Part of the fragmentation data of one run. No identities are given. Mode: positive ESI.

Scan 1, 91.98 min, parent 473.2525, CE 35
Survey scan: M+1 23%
[296.2597,100%]
[340.3268,87%]
[245.1630,85%]
[273.1799,79%]
[193.1603,74%]
[315.2632,73%]
[311.2578,69%]
[287.3214,66%]
[339.3312,65%]
[455.3192,65%]
[286.2237,63%]
[269.3347,60%]
[367.3151,57%]
[381.3056,55%]
[314.2520,53%]
[217.2016,47%]
[203.0921,45%]
[227.1545,45%]
[165.0320,42%]
[353.3130,42%]
[297.3160,41%]
[201.1312,41%]
[454.3749,38%]
[226.0996,37%]
[363.3598,36%]
[231.1696,36%]
[248.1658,35%]
[191.2356,34%]

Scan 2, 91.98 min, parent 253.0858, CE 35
[150.9314,100%]
[235.0987,91%]
[225.0818,38%]
[195.0876,34%]
[238.2056,33%]
[211.1462,28%]
[217.1443,24%]
[197.2076,20%]
[128.9466,15%]
[207.2155,15%]
[123.0135,14%]
[151.9752,11%]
[179.0610,10%]
[175.0912,10%]
[166.9903,9%]
[183.1766,7%]
[137.1559,6%]
[165.9671,6%]
[106.8602,6%]
[133.0657,6%]
[192.9453,6%]
[211.9972,5%]
[105.0644,5%]
[217.8428,5%]
[237.0789,5%]
[126.8765,5%]
[108.9563,5%]
[182.1113,5%]

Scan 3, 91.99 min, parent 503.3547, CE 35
[487.2171,100%]
[486.3443,34%]
[389.3047,21%]
[331.3326,16%]
[390.3983,15%]
[485.4800,10%]
[447.8514,6%]
[282.1458,6%]
[311.2893,6%]
[273.1270,5%]
[469.0219,5%]
[405.2099,5%]
[445.3573,5%]
[458.3281,5%]
[462.9191,5%]
[457.5617,4%]
[446.4099,4%]

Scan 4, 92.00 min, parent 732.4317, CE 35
[713.6004,100%]
[715.5009,95%]
[714.6594,65%]
[700.4987,43%]
[685.4982,28%]
[314.3716,23%]
[672.7309,23%]
[565.2943,22%]
[545.6125,22%]
[454.5432,16%]
[682.2219,16%]
[704.5581,14%]
[493.0602,14%]
[631.8741,13%]
[671.8220,13%]
[324.1858,12%]
[586.6226,12%]
[536.2952,12%]
[503.9088,12%]
[587.5173,12%]
[652.6315,11%]
[643.5928,11%]
[645.6490,11%]
[451.5413,11%]
[566.3025,11%]
[369.3428,11%]
[668.6756,10%]
[452.4673,10%]

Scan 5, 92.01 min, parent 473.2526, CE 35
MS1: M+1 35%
[455.3131,100%]
[340.3480,61%]
[339.1826,59%]
[296.2834,52%]
[245.1152,48%]
[311.3784,47%]
[193.1215,45%]
[273.1944,43%]
[314.2547,43%]
[315.2823,42%]
[367.2482,42%]
[454.2940,40%]
[381.4588,38%]
[286.2103,36%]
[297.2224,34%]
[269.2306,32%]
[363.2856,31%]
[287.3057,30%]
[353.3011,30%]
[247.1608,29%]
[243.1237,27%]
[217.1844,26%]
[164.8250,26%]
[349.3062,26%]
[227.1105,26%]
[199.1531,26%]
[173.0899,26%]
[215.1714,25%]

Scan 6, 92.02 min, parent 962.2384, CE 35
[943.4890,100%]
[601.5193,55%]
[847.1539,50%]
[781.2405,41%]
[737.2665,40%]
[819.5784,37%]
[710.7614,36%]
[795.5263,36%]
[647.7844,30%]
[837.4119,30%]
[944.8503,29%]
[917.1053,29%]
[377.2765,28%]
[923.5131,27%]
[524.6575,26%]
[683.5375,26%]
[903.2478,26%]
[360.8998,25%]
[899.5316,23%]
[294.1454,23%]
[792.8206,23%]
[462.3808,22%]
[731.1867,21%]
[706.0704,20%]
[801.8829,20%]
[842.4709,19%]
[653.3286,19%]
[897.3373,18%]

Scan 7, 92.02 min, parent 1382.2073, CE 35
[1184.0782,100%]
[1171.6923,65%]
[1191.2246,59%]
[1363.4597,29%]
[1048.3755,25%]

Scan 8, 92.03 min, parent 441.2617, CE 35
[407.2797,100%]
[423.3631,29%]
[424.2838,16%]
[297.1655,14%]
[367.6720,11%]
[395.2191,8%]
[315.3614,8%]
[405.3980,8%]
[239.1672,6%]

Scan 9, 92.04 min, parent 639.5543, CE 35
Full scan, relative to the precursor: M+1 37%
[621.6355,100%]
[622.5796,70%]
[389.3303,53%]
[407.0005,52%]
[611.5970,27%]
[623.6562,24%]
[390.2720,24%]
[387.4741,23%]
[369.3218,18%]
[408.0286,17%]
[603.6987,13%]
[605.2462,11%]
[581.5287,11%]
[412.0039,10%]
[419.2715,10%]
[555.2010,10%]
[215.2487,9%]
[580.3243,9%]
[513.3992,9%]
[521.3292,8%]
[391.2492,8%]
[201.1782,8%]
[573.4977,8%]
[604.5871,8%]
[608.9601,7%]
[593.8533,7%]
[430.2569,7%]
[538.1743,7%]

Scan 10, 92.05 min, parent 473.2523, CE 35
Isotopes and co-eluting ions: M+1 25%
[456.5371,100%]
[296.3200,73%]
[340.2062,62%]
[457.5036,62%]
[455.4434,61%]
[193.0251,59%]
[315.2288,55%]
[227.1991,54%]
[314.2711,52%]
[286.2113,49%]
[287.3499,47%]
[217.1069,39%]
[273.2030,39%]
[269.2928,38%]
[297.2856,37%]
[203.1236,37%]
[249.2784,36%]
[245.1012,34%]
[248.1454,34%]
[175.1585,34%]
[325.3280,34%]
[211.2216,33%]
[392.3485,33%]
[353.3207,32%]
[368.3374,32%]
[380.7012,31%]
[247.3000,31%]
[218.2569,31%]

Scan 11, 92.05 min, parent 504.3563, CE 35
[487.3213,100%]
[486.5765,56%]
[331.3207,24%]
[389.3108,12%]
[332.3057,9%]
[445.4261,9%]
[446.4581,9%]
[273.2409,8%]
[468.2321,7%]
[468.9966,6%]
[277.2971,6%]
[458.4328,6%]
[390.3516,6%]
[385.7557,5%]
[473.2396,5%]
[485.3457,5%]
[431.3799,4%]
[459.3048,4%]

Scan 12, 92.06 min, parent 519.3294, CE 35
[487.2305,100%]
[488.2331,89%]
[501.4029,64%]
[431.1550,57%]
[432.2175,27%]
[500.6826,25%]
[459.4236,25%]
[271.2019,19%]
[461.3898,18%]
[475.3004,14%]
[291.2029,12%]
[417.3273,11%]
[445.2053,9%]
[491.0419,9%]
[403.3646,8%]
[503.0434,8%]
[469.3499,8%]
[473.2597,8%]
[457.3771,7%]
[474.2755,7%]
[193.1073,7%]
[370.1564,7%]
[355.4110,6%]
[375.2430,6%]
[421.5048,6%]
[329.1432,6%]
[451.8485,6%]
[281.0622,5%]

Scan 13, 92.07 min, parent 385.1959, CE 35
[325.1957,100%]
[367.2746,44%]
[247.2340,16%]
[297.2877,15%]
[255.2654,12%]
[275.2710,9%]
[366.2517,9%]
[343.7109,9%]
[273.2642,8%]
[235.1355,7%]
[326.3551,7%]
[287.2188,7%]
[311.1860,6%]
[130.0944,6%]
[339.2672,6%]
[181.2209,5%]

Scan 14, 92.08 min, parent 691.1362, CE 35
[672.4142,100%]
[673.4195,70%]
[492.4634,19%]
[630.9562,18%]
[655.6679,18%]
[309.1367,18%]
[631.7169,17%]
[654.3720,17%]
[632.9355,16%]
[647.6127,14%]
[619.5657,13%]
[483.5781,13%]
[627.1140,13%]
[575.5013,12%]
[491.6906,12%]
[662.6395,12%]
[641.5031,10%]
[577.5549,10%]
[617.4772,10%]
[644.0806,10%]
[560.5026,9%]
[605.4164,9%]
[538.9152,9%]
[532.4581,9%]
[519.6143,9%]
[557.3826,9%]
[562.6956,9%]
[517.5538,9%]

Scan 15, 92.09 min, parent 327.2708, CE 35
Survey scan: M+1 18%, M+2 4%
[310.2488,100%]
[309.2667,87%]
[128.9846,9%]
[250.2148,8%]
[249.1725,8%]
[213.1044,7%]
[143.0797,7%]
[228.1699,7%]
[227.1131,6%]
[281.1908,6%]
[155.0793,5%]
[214.1367,5%]
[282.1767,4%]
[94.9651,4%]
[130.9346,4%]

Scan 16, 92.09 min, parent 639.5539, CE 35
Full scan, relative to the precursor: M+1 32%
[621.4902,100%]
[389.2579,93%]
[622.5537,69%]
[407.0458,55%]
[611.5092,31%]
[623.4208,26%]
[371.4118,26%]
[387.2139,22%]
[390.2874,21%]
[372.4157,11%]
[595.4625,11%]
[408.0867,11%]
[367.0198,10%]
[392.0793,10%]
[369.3298,9%]
[481.2512,9%]
[525.7328,8%]
[581.6115,8%]
[594.5537,8%]
[609.7539,8%]
[575.1790,8%]
[613.2849,7%]
[512.1931,7%]
[406.0029,6%]
[631.5260,6%]
[219.0759,6%]
[435.3679,6%]
[612.4047,6%]

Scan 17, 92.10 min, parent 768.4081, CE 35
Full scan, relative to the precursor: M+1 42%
[337.2174,100%]
[621.3778,45%]
[305.1804,36%]
[693.3911,32%]
[639.4395,30%]
[461.4911,22%]
[750.5386,19%]
[749.6552,13%]
[535.8466,7%]
[638.7956,7%]
[308.1646,7%]
[493.4769,6%]
[443.4109,6%]
[595.6442,5%]
[722.6519,4%]
[751.4595,4%]

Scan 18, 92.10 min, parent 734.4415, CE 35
[716.5838,100%]
[715.3928,69%]
[717.6555,59%]
[515.8932,57%]
[562.3403,52%]
[238.9923,38%]
[697.8157,37%]
[406.7056,32%]
[675.3937,32%]
[690.6349,31%]
[503.8560,28%]
[706.5866,26%]
[701.6793,21%]
[520.5889,21%]
[604.1690,21%]
[660.6328,21%]
[521.5301,20%]
[209.0603,19%]
[689.6715,19%]
[560.3090,19%]
[682.9285,18%]
[665.7176,18%]
[494.5527,18%]
[659.7653,18%]
[462.2697,17%]
[333.1370,17%]
[326.3718,16%]
[421.0081,16%]

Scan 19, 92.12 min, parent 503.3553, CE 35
[485.4348,100%]
[389.3789,70%]
[331.3694,35%]
[484.6572,35%]
[445.3349,23%]
[471.3007,19%]
[457.4697,14%]
[390.3442,14%]
[357.2249,14%]
[280.9698,14%]
[443.3162,13%]
[369.3358,13%]
[273.2667,12%]
[429.4154,12%]
[427.4031,11%]
[335.2752,10%]
[475.3676,9%]
[411.4747,9%]
[467.0009,8%]
[447.4915,8%]
[329.1639,8%]
[371.3899,6%]
[311.1844,6%]
[446.8175,6%]
[486.2697,6%]
[340.3753,6%]
[415.2303,5%]
[467.7002,5%]

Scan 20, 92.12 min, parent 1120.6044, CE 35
[869.5598,100%]
[1102.6780,94%]
[1079.3950,49%]
[888.3519,39%]
[675.0830,39%]
[886.8088,39%]
[768.5063,37%]
[671.6080,36%]
[970.1753,35%]
[451.3011,28%]
[990.3989,26%]
[873.8765,23%]
[686.3458,22%]
[828.0378,22%]
[813.8374,21%]
[1092.9388,21%]
[1060.1421,16%]
[1087.7183,16%]
[744.4095,15%]
[851.9917,10%]
[992.4342,9%]
[1088.5336,9%]
[766.2194,8%]

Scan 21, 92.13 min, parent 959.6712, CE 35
[941.4999,100%]
[798.9369,66%]
[799.9037,50%]
[841.3039,47%]
[632.1557,39%]
[849.4761,29%]
[750.9466,27%]
[591.9243,24%]
[622.7977,23%]
[897.6953,22%]
[577.3944,21%]
[773.8251,20%]
[871.8859,20%]
[667.7075,20%]
[459.5438,20%]
[785.4074,19%]
[871.1275,17%]
[845.4847,17%]
[721.5940,16%]
[493.5950,16%]
[942.2783,16%]
[843.7057,16%]
[695.9148,15%]
[494.3961,15%]
[724.5187,14%]
[525.2910,14%]
[641.8030,14%]
[508.6600,14%]

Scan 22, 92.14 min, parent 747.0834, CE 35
[729.5859,100%]
[671.4947,76%]
[728.5939,53%]
[700.8999,16%]
[730.5867,11%]
[686.4540,11%]
[702.4335,10%]
[495.0754,10%]
[685.5153,10%]
[661.6287,9%]
[589.6555,9%]
[371.2983,9%]
[617.5201,9%]
[451.4022,9%]
[719.6426,9%]
[682.3982,8%]
[417.1129,8%]
[517.6888,8%]
[458.8986,8%]
[619.5503,7%]
[659.7072,7%]
[479.3136,7%]
[691.4108,7%]
[687.6047,7%]
[618.3749,7%]
[395.7673,6%]
[633.5785,6%]
[521.5820,6%]

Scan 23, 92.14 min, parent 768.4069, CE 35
[337.1259,100%]
[639.3826,44%]
[621.2855,43%]
[305.2211,38%]
[693.4371,33%]
[750.7426,19%]
[749.6800,14%]
[461.2457,13%]
[308.0613,11%]
[536.3657,9%]
[355.2698,8%]
[735.6669,8%]
[557.1411,5%]
[751.7297,5%]
[433.5319,5%]
[721.7872,4%]
[443.5035,4%]
[725.5540,4%]
[493.4359,4%]
[341.3317,4%]

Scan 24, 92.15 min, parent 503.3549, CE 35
[485.3917,100%]
[389.3263,69%]
[331.3079,50%]
[484.5598,44%]
[445.4428,25%]
[273.2839,22%]
[447.2798,21%]
[281.1761,20%]
[415.3248,20%]
[369.4516,14%]
[457.4693,12%]
[385.4035,12%]
[471.5032,11%]
[427.4353,9%]
[403.2749,8%]
[373.3864,8%]
[441.3965,8%]
[250.9924,7%]
[459.3734,6%]
[332.2603,6%]
[313.3095,6%]
[327.2810,6%]
[421.4966,6%]
[340.1404,5%]
[405.3820,5%]
[357.1531,5%]
[475.3066,5%]
[359.1935,5%]

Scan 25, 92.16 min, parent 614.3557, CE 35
[596.5828,100%]
[567.9174,79%]
[595.4677,59%]
[597.6010,32%]
[568.6425,29%]
[553.7349,19%]
[485.1896,18%]
[585.4545,18%]
[552.6522,16%]
[339.3828,16%]
[538.7466,16%]
[521.0283,16%]
[577.6326,15%]
[550.7937,15%]
[487.4719,15%]
[542.3027,15%]
[509.6005,14%]
[530.5211,14%]
[483.4281,14%]
[581.4976,14%]
[381.1306,14%]
[441.4208,14%]
[571.6907,13%]
[578.5373,13%]
[431.1270,13%]
[425.2216,13%]
[443.2891,12%]
[365.1258,12%]

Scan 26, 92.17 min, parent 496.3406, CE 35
[478.4281,100%]
[184.0414,25%]
[440.2736,4%]

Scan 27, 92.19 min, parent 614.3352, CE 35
[595.3633,100%]
[596.4681,86%]
[568.2726,77%]
[567.5368,42%]
[597.3905,31%]
[565.5462,24%]
[546.1016,22%]
[311.3415,20%]
[407.4356,19%]
[457.4052,19%]
[585.5098,18%]
[577.5566,18%]
[526.3832,18%]
[581.4792,17%]
[564.4537,17%]
[539.2297,17%]
[570.6642,16%]
[569.0933,16%]
[531.7109,16%]
[295.3685,15%]
[283.2971,15%]
[525.2595,15%]
[484.2130,14%]
[437.4086,14%]
[430.3810,14%]
[555.5876,14%]
[351.3818,13%]
[547.2639,12%]

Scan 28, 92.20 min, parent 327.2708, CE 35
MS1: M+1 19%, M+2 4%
[310.2624,100%]
[309.2465,81%]
[249.2059,11%]
[129.0265,9%]
[213.2012,8%]
[250.1596,6%]
[154.9857,5%]
[227.0836,5%]
[168.9806,5%]
[292.2802,5%]
[214.2058,5%]
[281.2419,5%]
[291.3301,5%]
[143.1019,5%]
[300.2635,4%]
[282.2843,4%]

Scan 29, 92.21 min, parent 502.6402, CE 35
[484.4138,100%]
[485.4400,47%]
[331.2255,46%]
[340.4019,34%]
[445.4718,22%]
[369.3934,20%]
[452.7641,20%]
[467.3521,19%]
[470.3463,19%]
[466.4114,18%]
[471.3505,15%]
[439.3110,15%]
[444.5208,14%]
[427.3970,13%]
[448.7369,13%]
[375.2061,10%]
[447.3701,10%]
[311.2993,10%]
[456.2733,10%]
[258.1427,10%]
[327.3522,9%]
[332.2849,9%]
[349.7281,9%]
[443.4568,8%]
[493.7185,8%]
[335.4084,8%]
[328.3776,8%]
[253.1154,8%]

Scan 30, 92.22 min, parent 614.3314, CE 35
[595.4941,100%]
[596.4486,91%]
[568.2696,59%]
[553.4206,29%]
[425.3756,28%]
[593.4401,24%]
[423.4073,23%]
[597.2388,23%]
[540.4675,20%]
[578.3199,20%]
[555.3585,20%]
[367.4077,19%]
[551.3729,18%]
[567.5764,16%]
[370.4484,16%]
[508.7722,15%]
[585.8934,15%]
[584.9356,15%]
[223.1984,14%]
[535.5354,14%]
[528.2928,14%]
[445.2819,13%]
[564.9605,12%]
[469.8530,12%]
[599.8014,12%]
[570.5819,11%]
[500.1588,11%]
[525.3722,11%]

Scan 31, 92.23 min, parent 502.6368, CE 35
[484.4297,100%]
[389.3684,47%]
[485.3356,45%]
[331.2576,43%]
[340.4005,23%]
[471.0113,23%]
[445.4533,18%]
[466.5048,17%]
[467.3178,13%]
[374.6506,10%]
[297.3598,10%]
[426.1263,10%]
[443.6889,9%]
[339.1834,9%]
[475.1881,8%]
[273.1105,7%]
[457.3405,7%]
[368.4128,7%]
[371.2675,7%]
[398.1160,7%]
[385.2281,6%]
[459.5583,6%]
[452.7998,6%]
[448.2565,6%]
[369.4575,6%]
[307.2361,6%]
[474.3528,6%]
[402.3965,5%]

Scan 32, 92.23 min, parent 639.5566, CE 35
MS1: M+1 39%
[621.5068,100%]
[389.4194,48%]
[406.8289,34%]
[611.6842,25%]
[387.1230,21%]
[371.3293,19%]
[369.2025,18%]
[620.6326,18%]
[388.2537,12%]
[581.4376,10%]
[607.4295,9%]
[579.4810,9%]
[603.3679,9%]
[509.1877,8%]
[593.3881,8%]
[303.2612,7%]
[469.3425,7%]
[551.3647,7%]
[205.1976,7%]
[622.4922,6%]
[345.2744,6%]
[401.3650,6%]
[403.3332,6%]
[527.4821,6%]
[419.1740,6%]
[523.2180,5%]
[313.3565,5%]
[589.1271,5%]

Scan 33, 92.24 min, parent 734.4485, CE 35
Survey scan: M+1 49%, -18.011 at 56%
[715.7941,100%]
[716.5226,63%]
[515.4706,21%]
[589.4283,15%]
[673.5270,14%]
[573.5187,14%]
[233.0026,13%]
[674.7346,12%]
[491.2286,12%]
[606.4872,11%]
[578.2031,11%]
[521.0907,11%]
[676.5217,9%]
[660.4171,9%]
[503.6605,9%]
[479.1122,9%]
[561.6940,9%]
[463.2191,9%]
[657.7172,8%]
[618.8821,8%]
[689.3348,8%]
[702.5437,8%]
[445.5085,8%]
[547.4713,8%]
[567.5024,8%]
[383.9301,7%]
[645.5779,7%]
[329.4025,7%]

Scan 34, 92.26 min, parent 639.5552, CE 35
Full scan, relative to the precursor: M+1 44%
[621.6118,100%]
[389.4283,75%]
[406.8579,43%]
[611.5436,33%]
[620.4903,31%]
[371.4191,20%]
[602.9672,16%]
[565.3475,15%]
[578.5911,15%]
[581.3956,11%]
[593.6989,10%]
[204.9796,10%]
[595.1324,9%]
[579.5469,9%]
[497.3992,8%]
[607.5419,8%]
[580.4714,8%]
[467.3776,8%]
[341.1984,8%]
[387.4240,7%]
[592.9406,7%]
[369.3016,7%]
[610.6786,7%]
[393.3982,7%]
[457.2148,7%]
[220.9144,6%]
[556.0280,6%]
[551.0991,6%]

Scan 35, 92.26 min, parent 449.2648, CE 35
[431.4298,100%]
[337.3515,22%]
[391.3502,18%]
[389.1782,15%]
[421.4934,13%]
[440.0166,12%]
[305.2621,10%]
[390.7090,8%]
[432.4976,7%]
[403.1618,7%]
[413.3415,6%]
[381.1934,6%]
[361.3471,6%]
[417.2278,6%]
[265.1992,6%]
[404.4583,5%]
[405.3760,5%]
[279.1063,5%]
[321.2041,5%]
[319.3396,5%]
[253.2563,5%]
[375.3691,5%]
[291.1544,5%]
[387.2971,5%]
[403.7774,4%]
[206.1436,4%]
[219.2133,4%]

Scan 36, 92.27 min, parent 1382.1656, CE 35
[1363.4634,100%]
[1223.2456,86%]
[635.6492,58%]
[1321.8687,51%]
[1018.8051,36%]
[972.0028,19%]
[960.7192,11%]

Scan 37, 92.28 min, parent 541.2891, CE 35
[523.4113,100%]
[522.6935,15%]
[259.1877,10%]
[524.4676,8%]

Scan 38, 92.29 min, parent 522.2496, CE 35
[504.4847,100%]
[184.0072,50%]
[505.2462,46%]
[503.3416,16%]
[337.3688,7%]
[463.4019,5%]

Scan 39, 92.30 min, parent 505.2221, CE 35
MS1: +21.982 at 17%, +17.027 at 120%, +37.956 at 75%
[487.3557,100%]
[383.3268,47%]
[447.3732,28%]
[263.0455,18%]
[488.3880,15%]
[399.0561,13%]
[245.0439,12%]
[223.1825,11%]
[369.3388,10%]
[446.3506,9%]
[417.4419,9%]
[495.8987,8%]
[381.1781,7%]
[229.1667,7%]
[472.9832,7%]
[469.3992,6%]
[459.3328,6%]
[265.3206,6%]
[335.8724,5%]
[337.1206,5%]
[477.4881,5%]
[357.2930,5%]
[471.2863,5%]
[215.2193,5%]
[390.3786,4%]
[445.3457,4%]
[235.2094,4%]
[311.3215,4%]

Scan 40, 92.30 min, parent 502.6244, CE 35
[484.3866,100%]
[485.3287,54%]
[389.4396,38%]
[331.3293,29%]
[445.3132,22%]
[453.1195,22%]
[452.0979,16%]
[441.9000,12%]
[466.2353,11%]
[434.9755,10%]
[398.3492,10%]
[433.2985,9%]
[377.3977,9%]
[339.1893,9%]
[369.3177,8%]
[403.4857,8%]
[457.5565,8%]
[177.0163,7%]
[374.4004,7%]
[473.4369,7%]
[471.3531,7%]
[335.2354,7%]
[447.2619,7%]
[456.4758,6%]
[354.1257,6%]
[493.5799,6%]
[459.4055,6%]
[468.0612,6%]

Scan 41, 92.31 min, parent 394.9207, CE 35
[376.3081,100%]
[377.3138,97%]
[348.2831,79%]
[349.2903,39%]
[337.3325,20%]
[304.3738,20%]
[335.1823,18%]
[223.2284,14%]
[385.7292,14%]
[334.3174,14%]
[366.1057,14%]
[359.2570,13%]
[352.3346,12%]
[363.2453,11%]
[246.1557,11%]
[336.2349,11%]
[353.3296,11%]
[351.4138,10%]
[320.7688,10%]
[285.1513,9%]
[307.3563,9%]
[221.2496,9%]
[237.1438,9%]
[227.2134,8%]
[225.1957,8%]
[358.3081,8%]
[294.1329,8%]
[367.3785,7%]

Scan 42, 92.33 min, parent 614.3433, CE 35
[596.5139,100%]
[595.5619,73%]
[567.6423,35%]
[568.3994,31%]
[555.5045,22%]
[553.5235,21%]
[582.4387,19%]
[586.0062,17%]
[554.4749,16%]
[549.6053,15%]
[406.9172,14%]
[539.6512,12%]
[509.6614,12%]
[414.8818,11%]
[513.5314,11%]
[569.4448,10%]
[597.4136,10%]
[511.4858,10%]
[525.5613,9%]
[437.2902,9%]
[537.8340,9%]
[495.5424,8%]
[516.0028,8%]
[355.4113,8%]
[457.3296,8%]
[399.3069,7%]
[253.1711,7%]
[581.6861,7%]

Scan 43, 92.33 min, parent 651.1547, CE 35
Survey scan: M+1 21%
[271.1608,100%]
[519.1545,53%]
[632.5157,14%]
[633.5321,13%]
[565.1384,7%]
[433.2440,5%]

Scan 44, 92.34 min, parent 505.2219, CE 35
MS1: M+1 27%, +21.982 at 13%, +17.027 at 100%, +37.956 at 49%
[487.1654,100%]
[383.1989,31%]
[488.2530,17%]
[447.4972,14%]
[245.1201,14%]
[223.1967,13%]
[399.0872,13%]
[263.2488,11%]
[369.2717,11%]
[431.2516,9%]
[337.2929,7%]
[417.4996,6%]
[185.1546,5%]
[401.3758,5%]
[228.9467,5%]
[421.3363,4%]
[381.1328,4%]

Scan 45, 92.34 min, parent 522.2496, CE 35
[504.5085,100%]
[505.2625,61%]
[184.0956,39%]
[503.5146,15%]
[337.2924,7%]
[463.4449,4%]
[461.3737,4%]

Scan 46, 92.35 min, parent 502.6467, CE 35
[484.3892,100%]
[485.3911,62%]
[389.3434,42%]
[445.5411,38%]
[467.2465,26%]
[415.2622,20%]
[340.1266,20%]
[443.4356,19%]
[466.3703,19%]
[273.1392,17%]
[331.3188,16%]
[236.1045,14%]
[385.3193,13%]
[447.3944,13%]
[365.1648,13%]
[448.5123,13%]
[493.1735,12%]
[293.2307,12%]
[311.2561,11%]
[425.1655,11%]
[334.2438,10%]
[369.3786,10%]
[435.1556,10%]
[419.2005,10%]
[442.7470,10%]
[373.2197,9%]
[393.3657,9%]
[441.4894,9%]

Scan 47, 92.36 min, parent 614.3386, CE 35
[595.6334,100%]
[596.6342,70%]
[568.3879,47%]
[567.6324,39%]
[385.1447,24%]
[554.4382,22%]
[483.4405,19%]
[597.6521,18%]
[579.2300,18%]
[555.4491,15%]
[540.5275,15%]
[485.0444,14%]
[282.2084,14%]
[585.5173,13%]
[529.6927,13%]
[577.5852,13%]
[425.2146,12%]
[564.7956,11%]
[493.2944,11%]
[578.4084,11%]
[583.6805,11%]
[357.2932,11%]
[363.2154,10%]
[511.0791,10%]
[321.2328,10%]
[557.7289,10%]
[556.6246,10%]
[391.2617,10%]

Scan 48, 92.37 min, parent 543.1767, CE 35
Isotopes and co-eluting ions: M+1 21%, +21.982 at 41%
[524.4381,100%]
[525.5128,51%]
[507.3979,11%]
[259.2651,10%]
[355.2564,10%]
[497.4933,9%]
[485.5101,8%]
[493.3381,6%]
[307.1091,6%]
[483.2955,6%]
[481.3539,5%]
[411.2112,5%]
[223.1136,5%]
[260.2852,5%]
[427.3436,5%]
[441.4170,5%]
[455.3198,4%]
[370.1534,4%]

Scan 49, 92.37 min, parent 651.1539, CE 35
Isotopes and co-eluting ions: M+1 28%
[271.1601,100%]
[519.1668,81%]
[633.4378,19%]
[632.5555,15%]
[433.1295,8%]
[565.1531,7%]
[615.5003,4%]

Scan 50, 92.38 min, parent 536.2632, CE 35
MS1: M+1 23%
[505.2230,100%]
[385.2050,15%]
[517.4566,14%]
[504.5893,13%]
[518.3881,11%]
[263.1296,7%]
[399.1408,6%]
[487.2843,5%]
[477.4243,5%]

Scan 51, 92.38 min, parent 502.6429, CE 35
[484.4239,100%]
[485.4545,50%]
[389.3813,41%]
[331.3687,19%]
[470.5487,15%]
[467.3298,15%]
[453.2528,14%]
[329.2807,12%]
[340.2451,11%]
[273.1929,10%]
[459.4146,10%]
[419.9057,9%]
[353.3029,9%]
[386.2357,9%]
[447.1566,9%]
[458.1638,9%]
[439.4213,9%]
[359.2848,8%]
[445.8798,8%]
[334.1830,8%]
[466.4597,8%]
[236.9205,8%]
[294.9017,8%]
[471.5489,7%]
[475.0215,7%]
[401.3706,7%]
[385.3914,6%]
[443.2450,6%]

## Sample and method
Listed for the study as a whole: Petroselinum crispum, blank sample
Instrument: LTQ-FT (Thermo Fisher Scientific)
This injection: tissue: root; organism: Petroselinum crispum; treatment: cultivation shelf grown; cultivar: Paramount
Data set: LC-MS analysis of parsley
